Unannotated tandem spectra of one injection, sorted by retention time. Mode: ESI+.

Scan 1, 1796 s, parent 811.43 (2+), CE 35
666.11|0.109
667.07|0.034
679.88|0.356
680.64|0.318
722.68|0.142
723.71|0.038
727.92|0.055
736.64|1.000
737.61|0.171
788.21|0.167
789.10|0.037
793.26|0.106
794.09|0.034
994.58|0.038
1065.52|0.069
1066.48|0.036
1164.62|0.151
1165.67|0.115
1221.59|0.060
1222.71|0.057

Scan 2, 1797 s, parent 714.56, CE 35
516.46|0.031
534.43|0.169
573.45|0.094
574.54|0.040
696.36|1.000
697.33|0.049

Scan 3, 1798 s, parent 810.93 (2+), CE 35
666.12|0.169
667.09|0.031
679.82|0.277
680.52|0.351
681.46|0.035
722.41|0.098
723.12|0.071
727.90|0.065
736.60|1.000
737.59|0.138
787.89|0.085
788.67|0.117
793.25|0.065
794.03|0.030
994.41|0.046
1065.54|0.083
1066.57|0.055
1164.61|0.190
1165.60|0.121
1166.59|0.035
1221.52|0.082
1222.58|0.056

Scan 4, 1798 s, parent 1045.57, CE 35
351.40|0.113
356.92|0.054
405.37|0.197
423.43|1.000
424.39|0.031
441.44|0.048
467.04|0.037
511.30|0.220
543.26|0.034
581.33|0.970
587.29|0.058
599.27|0.323
669.25|0.109
674.88|0.035
718.46|0.094
719.09|0.112
736.94|0.129
763.18|0.045
818.12|0.035
834.07|0.048
867.05|0.041
880.80|0.039
899.11|0.129
951.02|0.031
970.82|0.035
1013.27|0.048

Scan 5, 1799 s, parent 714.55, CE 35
534.32|0.194
573.50|0.090
574.59|0.040
696.37|1.000
697.46|0.043

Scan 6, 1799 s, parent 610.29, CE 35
174.12|0.037
195.14|0.175
224.32|0.033
236.22|0.065
336.27|0.032
365.32|0.121
366.35|0.043
368.26|0.118
395.29|0.040
396.41|0.078
397.31|0.970
398.33|0.264
399.42|0.036
436.13|0.142
448.26|1.000
449.39|0.238
450.38|0.035
577.38|0.273
578.47|0.081

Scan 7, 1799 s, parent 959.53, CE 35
273.12|0.058
303.11|0.036
321.04|0.048
365.60|0.047
379.30|0.037
405.46|0.127
423.40|0.410
424.59|0.059
441.25|0.294
442.39|0.067
459.31|0.034
563.35|0.053
581.63|0.068
587.73|0.039
597.19|0.049
599.37|1.000
600.38|0.082
616.85|0.294
618.24|0.051
634.94|0.042
635.69|0.047
723.42|0.060
762.49|0.036
796.94|0.084
798.02|0.045
912.25|0.068

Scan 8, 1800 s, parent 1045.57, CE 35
405.41|0.137
421.50|0.054
423.46|0.613
430.97|0.054
493.56|0.034
511.37|0.231
581.39|1.000
598.49|0.040
599.37|0.187
638.84|0.033
669.30|0.229
686.95|0.054
707.04|0.075
718.97|0.251
762.92|0.039
851.06|0.038
898.71|0.113
899.34|0.078

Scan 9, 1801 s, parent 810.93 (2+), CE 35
308.19|0.060
456.17|0.041
538.43|0.060
666.18|0.269
667.06|0.045
671.57|0.038
680.11|1.000
681.17|0.170
722.70|0.296
723.64|0.043
728.09|0.113
736.34|0.881
736.97|0.616
737.65|0.286
788.19|0.226
789.08|0.067
793.25|0.107
794.13|0.073
994.58|0.049
995.59|0.047
1065.56|0.121
1066.57|0.103
1164.54|0.309
1165.58|0.193
1166.64|0.051
1221.61|0.107
1222.65|0.070
1223.71|0.045

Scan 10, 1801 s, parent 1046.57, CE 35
365.33|0.057
403.40|0.062
405.30|0.120
421.51|0.064
423.32|0.812
424.38|0.115
511.32|0.287
512.39|0.037
560.70|0.039
581.36|1.000
582.49|0.209
586.81|0.046
599.22|0.470
600.46|0.085
616.87|0.044
669.18|0.321
687.40|0.068
701.56|0.050
707.10|0.081
718.41|0.094
719.17|0.235
736.65|0.105
737.55|0.051
762.80|0.053
779.23|0.043
899.01|0.488
900.10|0.081
1012.70|0.040

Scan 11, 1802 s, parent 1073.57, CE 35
323.03|0.039
365.39|0.107
403.27|0.058
405.41|0.302
423.37|1.000
424.10|0.047
441.54|0.093
509.72|0.043
511.28|0.240
516.81|0.037
527.49|0.055
533.48|0.040
569.24|0.038
580.80|0.065
581.44|0.943
585.42|0.032
587.25|0.056
599.47|0.090
669.48|0.124
728.51|0.053
746.31|0.118
747.14|0.083
762.76|0.129
911.54|0.047
927.09|0.743
989.89|0.073
1013.01|0.032
1044.76|0.079

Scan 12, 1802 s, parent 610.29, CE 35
195.07|0.174
236.14|0.078
365.22|0.108
366.36|0.049
368.24|0.105
395.42|0.042
396.57|0.105
397.29|1.000
398.31|0.267
399.26|0.041
434.35|0.031
436.31|0.118
448.25|0.979
449.24|0.239
450.31|0.035
577.38|0.247
578.41|0.083
592.32|0.035

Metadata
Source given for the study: Glycine max
Instrument: LTQ-FT (Thermo Fisher Scientific)
This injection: organism: Glycine max; cultivar: Tanbakuro; tissue: green seed
Dataset: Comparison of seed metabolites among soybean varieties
